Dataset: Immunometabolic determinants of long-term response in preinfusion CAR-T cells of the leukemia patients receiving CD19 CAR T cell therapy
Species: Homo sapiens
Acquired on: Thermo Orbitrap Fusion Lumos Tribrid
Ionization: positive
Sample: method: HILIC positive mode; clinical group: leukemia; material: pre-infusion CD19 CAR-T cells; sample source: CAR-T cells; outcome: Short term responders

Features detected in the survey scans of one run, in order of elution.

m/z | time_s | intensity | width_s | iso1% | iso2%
790.5753 | 62 | 6.6e5 | 2 | - | -
550.6285 | 62 | 3.7e5 | 2 | - | -
337.2737 | 62 | 3.1e5 | 3 | - | -
794.5667 | 62 | 9.8e5 | 3 | 57 | -
75.0438 | 62 | 9.7e5 | 2 | - | -
754.5377 | 62 | 9.6e5 | 3 | 55 | -
764.5218 | 62 | 9.5e5 | 2 | 37 | -
690.5431 | 62 | 9.1e5 | 3 | 28 | -
772.6207 | 62 | 8.5e5 | 2 | 52 | -
678.5069 | 62 | 8.4e5 | 2 | - | -
720.5530 | 62 | 8.3e5 | 3 | 51 | -
678.4707 | 62 | 8.1e5 | 3 | 46 | -
84.2851 | 62 | 7.9e5 | 2 | - | -
790.5380 | 62 | 7.9e5 | 3 | - | -
81.3945 | 62 | 7.8e5 | 2 | - | -
87.5111 | 62 | 7.3e5 | 2 | - | -
87.4014 | 62 | 7.2e5 | 2 | - | -
84.6222 | 62 | 7.2e5 | 2 | - | -
716.5224 | 62 | 7.1e5 | 2 | 54 | -
603.5350 | 62 | 7.0e5 | 3 | - | -
774.5427 | 62 | 6.6e5 | 2 | - | -
87.1757 | 62 | 5.9e5 | 2 | - | -
583.5081 | 62 | 5.7e5 | 2 | - | -
154.9773 | 62 | 5.6e5 | 5 | - | -
90.0664 | 62 | 5.5e5 | 3 | - | -
742.5752 | 62 | 5.3e5 | 2 | 59 | -
664.5269 | 62 | 5.3e5 | 2 | - | -
86.9518 | 62 | 5.3e5 | 2 | - | -
722.5111 | 62 | 4.7e5 | 2 | - | -
627.5349 | 62 | 4.5e5 | 2 | - | -
89.8424 | 62 | 4.5e5 | 2 | - | -
609.5240 | 62 | 4.4e5 | 3 | - | -
690.4701 | 62 | 4.4e5 | 2 | - | -
81.3960 | 62 | 4.1e5 | 2 | - | -
81.5060 | 62 | 4.1e5 | 2 | - | -
84.2867 | 62 | 3.9e5 | 2 | - | -
692.5232 | 62 | 3.9e5 | 2 | - | -
625.5191 | 62 | 3.7e5 | 3 | - | -
690.5063 | 62 | 3.4e5 | 3 | - | -
190.1449 | 62 | 3.3e5 | 3 | - | -
199.9992 | 62 | 3.3e5 | 5 | - | -
700.5278 | 62 | 3.2e5 | 2 | - | -
124.9997 | 62 | 3.1e5 | 3 | - | -
601.5197 | 62 | 3.1e5 | 3 | - | -
86.9534 | 62 | 3.1e5 | 3 | - | -
87.5128 | 62 | 3.0e5 | 2 | - | -
87.1774 | 62 | 3.0e5 | 3 | - | -
364.2613 | 62 | 3.0e5 | 3 | - | -
90.0680 | 62 | 2.4e5 | 3 | - | -
636.4233 | 63 | 9.8e5 | 5 | - | -
676.4545 | 63 | 6.2e5 | 3 | - | -
674.4380 | 63 | 2.2e5 | 2 | - | -
304.3001 | 63 | 2.0e5 | 2 | - | -
184.2059 | 63 | 4.4e5 | 5 | - | -
622.4072 | 63 | 4.2e5 | 6 | - | -
100.1120 | 63 | 2.7e5 | 5 | - | -
470.2587 | 64 | 3.1e5 | 3 | - | -
729.5897 | 64 | 3.0e5 | 2 | - | -
146.1539 | 64 | 2.2e5 | 3 | - | -
330.3366 | 64 | 3.6e5 | 5 | - | -
189.1233 | 64 | 3.5e5 | 7 | - | -
608.3899 | 64 | 3.3e5 | 7 | - | -
131.0814 | 64 | 1.6e5 | 3 | - | -
202.2258 | 65 | 9.0e5 | 5 | - | -
200.2373 | 65 | 7.3e5 | 6 | - | -
594.3765 | 65 | 6.8e5 | 6 | - | -
200.2009 | 65 | 6.2e5 | 5 | - | -
204.2228 | 65 | 3.7e5 | 5 | - | -
179.1180 | 65 | 2.6e5 | 4 | - | -
300.2013 | 65 | 2.6e5 | 4 | - | -
372.2433 | 66 | 7.8e5 | 7 | - | -
202.2075 | 66 | 7.8e5 | 5 | - | -
689.5590 | 66 | 7.7e5 | 7 | - | -
428.3731 | 66 | 5.0e5 | 3 | - | -
78.1746 | 66 | 4.3e5 | 7 | - | -
182.1653 | 66 | 3.9e5 | 8 | - | -
289.2931 | 66 | 3.5e5 | 8 | - | -
731.6049 | 66 | 3.3e5 | 9 | - | -
262.1914 | 66 | 3.1e5 | 4 | - | -
717.5913 | 66 | 1.9e5 | 4 | - | -
147.1128 | 66 | 9.4e5 | 7 | - | -
400.3423 | 66 | 5.4e5 | 8 | - | -
272.2221 | 66 | 3.8e5 | 8 | - | -
236.1758 | 66 | 3.7e5 | 4 | - | -
373.2468 | 66 | 3.4e5 | 9 | - | -
196.1447 | 66 | 2.4e5 | 9 | - | -
580.3611 | 67 | 7.1e5 | 5 | - | -
177.1386 | 67 | 4.2e5 | 10 | - | -
124.0757 | 67 | 3.5e5 | 9 | - | -
187.1078 | 67 | 3.0e5 | 12 | - | -
170.1287 | 67 | 3.0e5 | 8 | - | -
78.2862 | 67 | 2.1e5 | 5 | - | -
93.0213 | 67 | 8.5e5 | 27 | - | -
218.2114 | 67 | 6.6e5 | 8 | - | -
202.0888 | 67 | 5.7e5 | 7 | - | -
201.0697 | 67 | 4.7e5 | 4 | - | -
165.1385 | 67 | 4.2e5 | 7 | - | -
202.0842 | 67 | 4.2e5 | 3 | - | -
200.0612 | 67 | 4.1e5 | 5 | - | -
92.0369 | 67 | 3.6e5 | 5 | - | -
520.3326 | 67 | 2.4e5 | 11 | - | -
194.9973 | 68 | 6.6e5 | 8 | - | -
209.0128 | 68 | 5.3e5 | 7 | - | -
488.3007 | 68 | 4.3e5 | 5 | - | -
178.9863 | 68 | 3.5e5 | 8 | - | -
143.1178 | 68 | 3.4e5 | 11 | - | -
666.4343 | 68 | 3.0e5 | 5 | - | -
283.1751 | 68 | 3.0e5 | 8 | - | -
268.1040 | 68 | 3.0e5 | 15 | - | -
172.1331 | 68 | 2.5e5 | 15 | - | -
157.1699 | 68 | 2.4e5 | 7 | - | -
663.4527 | 68 | 2.3e5 | 11 | - | -
290.1052 | 68 | 1.9e5 | 9 | - | -
165.9909 | 69 | 8.3e5 | 10 | - | -
209.1383 | 69 | 7.3e5 | 5 | - | -
230.2480 | 69 | 4.4e5 | 5 | - | -
388.2545 | 69 | 4.2e5 | 11 | - | -
137.0709 | 69 | 1.8e5 | 9 | - | -
134.0964 | 70 | 1.5e5 | 16 | - | -
143.0815 | 70 | 5.9e5 | 13 | - | -
432.2802 | 70 | 3.8e5 | 11 | - | -
277.1911 | 70 | 3.8e5 | 8 | - | -
101.1072 | 70 | 3.3e5 | 9 | - | -
107.0855 | 70 | 2.3e5 | 8 | - | -
128.0706 | 70 | 2.1e5 | 10 | - | -
185.1287 | 70 | 2.1e5 | 6 | - | -
248.0955 | 70 | 2.1e5 | 5 | - | -
494.3604 | 70 | 2.1e5 | 5 | - | -
155.0816 | 70 | 1.9e5 | 8 | - | -
364.1423 | 71 | 6.2e5 | 12 | - | -
181.0261 | 71 | 5.4e5 | 9 | - | -
239.1491 | 71 | 5.2e5 | 16 | - | -
344.2280 | 71 | 4.7e5 | 10 | - | -
358.2278 | 71 | 3.7e5 | 10 | - | -
476.3060 | 71 | 3.5e5 | 10 | - | -
224.1758 | 71 | 3.5e5 | 7 | - | -
197.1284 | 71 | 3.5e5 | 11 | - | -
312.1555 | 71 | 3.1e5 | 9 | - | -
243.1344 | 71 | 2.5e5 | 7 | - | -
117.0658 | 71 | 2.5e5 | 11 | - | -
180.1020 | 71 | 2.3e5 | 20 | - | -
272.1863 | 71 | 1.9e5 | 5 | - | -
156.1131 | 72 | 9.8e5 | 10 | - | -
522.3556 | 72 | 8.5e5 | 4 | 28 | -
247.0939 | 72 | 6.3e5 | 49 | - | -
152.0473 | 72 | 6.1e5 | 11 | - | -
346.1317 | 72 | 6.0e5 | 12 | - | -
496.3396 | 72 | 5.9e5 | 4 | 36 | -
228.0197 | 72 | 4.8e5 | 10 | - | -
116.0705 | 72 | 3.8e5 | 27 | - | -
86.0964 | 72 | 3.2e5 | 9 | - | -
300.2019 | 72 | 3.0e5 | 7 | - | -
110.0600 | 72 | 2.9e5 | 12 | - | -
269.0997 | 72 | 2.6e5 | 4 | - | -
216.1342 | 72 | 2.6e5 | 4 | - | -
156.1383 | 72 | 2.5e5 | 7 | - | -
154.0443 | 72 | 2.3e5 | 9 | - | -
154.0862 | 72 | 2.3e5 | 11 | - | -
282.2792 | 72 | 2.3e5 | 6 | - | -
224.1282 | 72 | 2.1e5 | 8 | - | -
208.9986 | 72 | 2.0e5 | 9 | - | -
139.0946 | 72 | 1.8e5 | 8 | - | -
246.2429 | 72 | 1.7e5 | 8 | - | -
120.0808 | 72 | 4.7e5 | 9 | - | -
176.0931 | 72 | 4.1e5 | 8 | - | -
178.2866 | 72 | 3.8e5 | 4 | - | -
228.2323 | 72 | 3.6e5 | 133 | - | -
169.0970 | 73 | 1.4e5 | 5 | - | -
188.0931 | 73 | 6.2e5 | 15 | - | -
202.1084 | 73 | 6.2e5 | 5 | - | -
136.1120 | 73 | 4.2e5 | 58 | - | -
128.1069 | 73 | 2.0e5 | 5 | - | -
214.1801 | 73 | 1.4e5 | 18 | - | -
159.0764 | 73 | 1.4e5 | 4 | - | -
220.1696 | 73 | 1.2e5 | 16 | - | -
353.3245 | 73 | 1.2e5 | 86 | - | -
217.1046 | 73 | 1.1e5 | 5 | - | -
136.0868 | 74 | 8.6e5 | 2 | - | -
154.0975 | 74 | 6.5e5 | 3 | - | -
111.0916 | 74 | 6.0e5 | 13 | - | -
161.0821 | 74 | 5.7e5 | 3 | - | -
152.0818 | 74 | 5.0e5 | 2 | - | -
138.0661 | 74 | 4.8e5 | 2 | - | -
109.0759 | 74 | 4.5e5 | 13 | - | -
138.1025 | 74 | 4.5e5 | 4 | - | -
137.0816 | 74 | 4.3e5 | 2 | - | -
111.0552 | 74 | 4.1e5 | 48 | - | -
125.0709 | 74 | 3.9e5 | 6 | - | -
175.0978 | 74 | 3.9e5 | 3 | - | -
85.0396 | 74 | 3.4e5 | 4 | - | -
179.0928 | 74 | 3.2e5 | 4 | - | -
148.0869 | 74 | 3.1e5 | 4 | - | -
123.0916 | 74 | 2.9e5 | 10 | - | -
166.0975 | 74 | 2.8e5 | 3 | - | -
216.1240 | 74 | 2.8e5 | 4 | - | -
193.1083 | 74 | 2.7e5 | 4 | - | -
134.0712 | 74 | 2.5e5 | 4 | - | -
104.0705 | 74 | 2.2e5 | 18 | - | -
94.0651 | 74 | 2.2e5 | 63 | - | -
150.1026 | 74 | 2.1e5 | 4 | - | -
120.0556 | 74 | 2.1e5 | 4 | - | -
193.0066 | 74 | 2.0e5 | 4 | - | -
139.0752 | 74 | 2.0e5 | 114 | - | -
90.0548 | 74 | 1.9e5 | 4 | - | -
171.0763 | 74 | 1.7e5 | 3 | - | -
156.0768 | 74 | 1.7e5 | 5 | - | -
184.1082 | 74 | 1.7e5 | 6 | - | -
121.0760 | 74 | 1.5e5 | 4 | - | -
170.0923 | 74 | 1.4e5 | 3 | - | -
137.0457 | 74 | 1.2e5 | 25 | - | -
196.0968 | 74 | 1.0e5 | 13 | - | -
185.0921 | 74 | 1.0e5 | 11 | - | -
112.0868 | 75 | 5.4e5 | 5 | - | -
130.0862 | 75 | 4.5e5 | 4 | - | -
126.1025 | 75 | 4.2e5 | 5 | - | -
115.0501 | 75 | 4.0e5 | 5 | - | -
101.0345 | 75 | 4.0e5 | 5 | - | -
149.0822 | 75 | 3.8e5 | 4 | - | -
151.0975 | 75 | 3.6e5 | 7 | - | -
190.1088 | 75 | 3.6e5 | 4 | - | -
126.0661 | 75 | 3.5e5 | 5 | - | -
222.1489 | 75 | 3.3e5 | 126 | - | -
96.0443 | 75 | 3.0e5 | 37 | - | -
265.1629 | 75 | 2.9e5 | 115 | - | -
141.0658 | 75 | 2.8e5 | 9 | - | -
177.1134 | 75 | 2.8e5 | 4 | - | -
119.0815 | 75 | 2.8e5 | 4 | - | -
181.1085 | 75 | 2.5e5 | 3 | - | -
229.1197 | 75 | 2.5e5 | 3 | - | -
129.0658 | 75 | 2.4e5 | 10 | - | -
318.1913 | 75 | 2.1e5 | 25 | - | -
217.1196 | 75 | 2.1e5 | 4 | - | -
204.1382 | 75 | 1.9e5 | 6 | - | -
142.0975 | 75 | 1.8e5 | 6 | - | -
231.1352 | 75 | 1.6e5 | 9 | - | -
354.3367 | 75 | 1.6e5 | 34 | - | -
214.1227 | 75 | 1.6e5 | 8 | - | -
121.0842 | 75 | 1.4e5 | 18 | - | -
82.0651 | 75 | 1.4e5 | 43 | - | -
84.0444 | 75 | 1.4e5 | 13 | - | -
340.2845 | 75 | 1.0e5 | 98 | - | -
242.2115 | 75 | 9.7e4 | 5 | - | -
71.0603 | 75 | 9.5e4 | 17 | - | -
242.1392 | 75 | 9.4e4 | 3 | - | -
103.0866 | 75 | 3.2e5 | 5 | - | -
192.1244 | 75 | 2.0e5 | 4 | - | -
178.1088 | 75 | 1.7e5 | 4 | - | -
376.2330 | 75 | 1.3e5 | 46 | - | -
158.0812 | 75 | 1.2e5 | 6 | - | -
242.1752 | 75 | 1.1e5 | 19 | - | -
151.1230 | 75 | 9.2e4 | 17 | - | -
126.0549 | 76 | 8.4e4 | 7 | - | -
145.0972 | 76 | 4.5e5 | 5 | - | -
178.2836 | 76 | 4.4e5 | 3 | - | -
112.0756 | 76 | 1.3e5 | 79 | - | -
148.1121 | 77 | 1.1e5 | 3 | - | -
136.0756 | 77 | 1.2e5 | 110 | - | -
186.1490 | 77 | 9.4e4 | 16 | - | -
257.1273 | 79 | 1.4e5 | 17 | - | -
239.1280 | 79 | 1.0e5 | 7 | - | -
144.1019 | 79 | 9.0e4 | 8 | - | -
108.0807 | 79 | 2.8e5 | 126 | - | -
165.1133 | 80 | 3.0e5 | 3 | - | -
204.1242 | 80 | 1.9e5 | 3 | - | -
168.1382 | 80 | 8.9e4 | 7 | - | -
316.1757 | 80 | 8.8e4 | 8 | - | -
162.1026 | 80 | 8.5e4 | 4 | - | -
163.0978 | 80 | 9.7e5 | 3 | - | -
122.0713 | 80 | 8.3e5 | 3 | - | -
126.1025 | 80 | 5.6e5 | 3 | - | -
138.1025 | 80 | 3.4e5 | 3 | - | -
153.1134 | 80 | 3.2e5 | 4 | - | -
126.0661 | 80 | 3.2e5 | 3 | - | -
76.0393 | 80 | 3.1e5 | 5 | - | -
178.1088 | 80 | 2.3e5 | 2 | - | -
128.0818 | 80 | 2.2e5 | 30 | - | -
189.1134 | 80 | 1.1e5 | 6 | - | -
182.0925 | 80 | 1.1e5 | 4 | - | -
157.9746 | 80 | 1.0e5 | 7 | - | -
80.0494 | 81 | 6.7e5 | 13 | - | -
169.9658 | 81 | 8.6e4 | 10 | - | -
241.1192 | 82 | 1.2e5 | 9 | - | -
148.1121 | 82 | 9.9e4 | 10 | - | -
283.1542 | 82 | 1.3e5 | 9 | - | -
122.0999 | 83 | 1.3e5 | 11 | - | -
135.0664 | 83 | 9.8e4 | 11 | - | -
362.2175 | 83 | 8.5e4 | 20 | - | -
75.0997 | 84 | 9.9e5 | 3 | - | -
336.2018 | 84 | 1.9e5 | 66 | - | -
154.1226 | 85 | 1.7e5 | 33 | - | -
149.0960 | 85 | 1.1e5 | 44 | - | -
338.1455 | 85 | 9.3e4 | 27 | - | -
269.1384 | 85 | 8.7e4 | 17 | - | -
261.1598 | 85 | 9.1e4 | 15 | - | -
214.1082 | 85 | 8.8e4 | 11 | - | -
75.0997 | 86 | 9.8e5 | 2 | - | -
114.0913 | 86 | 9.5e5 | 5 | - | -
288.2534 | 86 | 6.5e5 | 168 | 22 | -
102.0913 | 86 | 4.3e5 | 126 | - | -
276.1958 | 86 | 2.1e5 | 123 | - | -
169.0858 | 86 | 2.0e5 | 96 | - | -
290.1600 | 86 | 2.0e5 | 79 | - | -
212.1281 | 86 | 1.6e5 | 107 | - | -
308.1859 | 86 | 1.5e5 | 21 | - | -
194.1175 | 86 | 1.4e5 | 125 | - | -
334.1861 | 86 | 1.0e5 | 16 | - | -
330.2641 | 86 | 9.1e4 | 23 | - | -
163.1229 | 86 | 8.7e4 | 11 | - | -
236.1647 | 86 | 8.4e4 | 9 | - | -
214.1437 | 86 | 4.8e5 | 133 | 16 | -
84.0637 | 86 | 1.7e5 | 15 | - | -
169.1699 | 86 | 1.1e5 | 27 | - | -
227.1279 | 86 | 1.1e5 | 62 | - | -
230.1037 | 86 | 1.1e5 | 24 | - | -
127.1229 | 86 | 1.1e5 | 9 | - | -
210.1125 | 86 | 9.1e4 | 6 | - | -
254.1752 | 86 | 8.5e4 | 14 | - | -
99.0916 | 87 | 4.4e5 | 104 | - | -
76.0392 | 87 | 3.6e5 | 3 | - | -
125.0822 | 87 | 1.1e5 | 15 | - | -
168.1131 | 87 | 9.1e4 | 15 | - | -
193.0064 | 87 | 8.9e4 | 21 | - | -
162.1276 | 87 | 8.8e4 | 8 | - | -
165.0909 | 87 | 1.2e5 | 81 | - | -
96.0807 | 87 | 1.2e5 | 22 | - | -
157.9746 | 87 | 1.0e5 | 7 | - | -
162.1025 | 87 | 8.8e4 | 4 | - | -
115.0865 | 88 | 8.9e5 | 7 | - | -
83.0491 | 88 | 2.0e5 | 15 | - | -
125.0960 | 88 | 1.3e5 | 92 | - | -
253.1646 | 88 | 1.0e5 | 11 | - | -
324.2017 | 88 | 8.9e4 | 10 | - | -
294.1005 | 88 | 8.5e4 | 10 | - | -
144.0768 | 88 | 8.0e5 | 16 | - | -
256.1545 | 88 | 8.9e4 | 18 | - | -
242.1390 | 88 | 8.5e4 | 5 | - | -
215.1036 | 89 | 9.9e4 | 6 | - | -
126.9719 | 89 | 9.4e4 | 4 | - | -
373.2469 | 89 | 8.4e4 | 3 | - | -
123.0587 | 90 | 2.0e5 | 5 | - | -
198.1124 | 90 | 9.7e4 | 21 | - | -
122.0713 | 90 | 9.6e5 | 7 | - | -
112.0868 | 90 | 8.0e5 | 3 | - | -
126.1025 | 90 | 6.4e5 | 3 | - | -
138.1025 | 90 | 4.2e5 | 3 | - | -
137.0821 | 90 | 3.3e5 | 5 | - | -
153.1135 | 90 | 3.1e5 | 3 | - | -
158.0924 | 90 | 2.4e5 | 11 | - | -
107.0603 | 90 | 2.3e5 | 12 | - | -
167.0927 | 90 | 2.0e5 | 17 | - | -
142.0611 | 90 | 1.2e5 | 10 | - | -
184.1082 | 90 | 1.2e5 | 31 | - | -
769.5569 | 90 | 1.1e5 | 6 | - | -
195.1016 | 90 | 1.1e5 | 15 | - | -
176.1063 | 90 | 9.9e4 | 5 | - | -
156.0768 | 90 | 9.3e4 | 11 | - | -
173.0921 | 90 | 9.0e4 | 10 | - | -
751.5457 | 90 | 8.5e4 | 3 | - | -
244.1908 | 91 | 4.2e5 | 91 | 23 | -
121.1012 | 91 | 2.3e5 | 186 | - | -
198.1853 | 91 | 1.3e5 | 101 | - | -
230.2479 | 91 | 8.6e4 | 10 | - | -
226.1803 | 92 | 5.9e5 | 12 | - | -
123.0589 | 92 | 2.7e5 | 10 | - | -
286.1650 | 92 | 1.0e5 | 20 | - | -
327.0083 | 92 | 9.2e4 | 10 | - | -
114.0913 | 92 | 8.5e5 | 5 | - | -
211.1329 | 92 | 1.2e5 | 133 | - | -
253.1435 | 92 | 1.1e5 | 96 | - | -
178.2859 | 93 | 1.9e5 | 3 | - | -
123.0499 | 93 | 1.9e5 | 8 | - | -
148.0870 | 93 | 1.9e5 | 9 | - | -
214.1083 | 93 | 1.2e5 | 2 | - | -
242.1393 | 93 | 9.9e4 | 4 | - | -
161.0821 | 94 | 3.7e5 | 7 | - | -
190.1088 | 94 | 2.9e5 | 11 | - | -
108.0556 | 94 | 1.6e5 | 9 | - | -
214.9878 | 94 | 1.1e5 | 17 | - | -
335.2946 | 94 | 1.0e5 | 71 | - | -
125.0596 | 95 | 1.9e5 | 31 | - | -
101.0597 | 95 | 1.3e5 | 81 | - | -
752.5570 | 95 | 1.1e5 | 7 | - | -
251.1642 | 95 | 1.1e5 | 26 | - | -
304.1757 | 95 | 1.1e5 | 89 | - | -
348.2017 | 95 | 9.7e4 | 19 | - | -
126.1364 | 95 | 9.5e4 | 10 | - | -
482.4048 | 95 | 9.3e4 | 8 | - | -
789.6188 | 95 | 9.0e4 | 9 | - | -
314.2178 | 95 | 8.7e4 | 4 | - | -
137.0960 | 95 | 2.1e5 | 79 | - | -
394.1537 | 95 | 1.1e5 | 95 | - | -
151.1118 | 95 | 1.0e5 | 30 | - | -
297.1449 | 95 | 9.5e4 | 9 | - | -
410.3744 | 95 | 9.2e4 | 17 | - | -
178.1088 | 96 | 2.8e5 | 6 | - | -
231.1355 | 96 | 1.4e5 | 8 | - | -
135.0664 | 96 | 1.3e5 | 2 | - | -
79.0212 | 97 | 9.0e5 | 3 | - | -
140.0818 | 97 | 8.4e5 | 7 | - | -
163.0978 | 97 | 1.0e6 | 5 | - | -
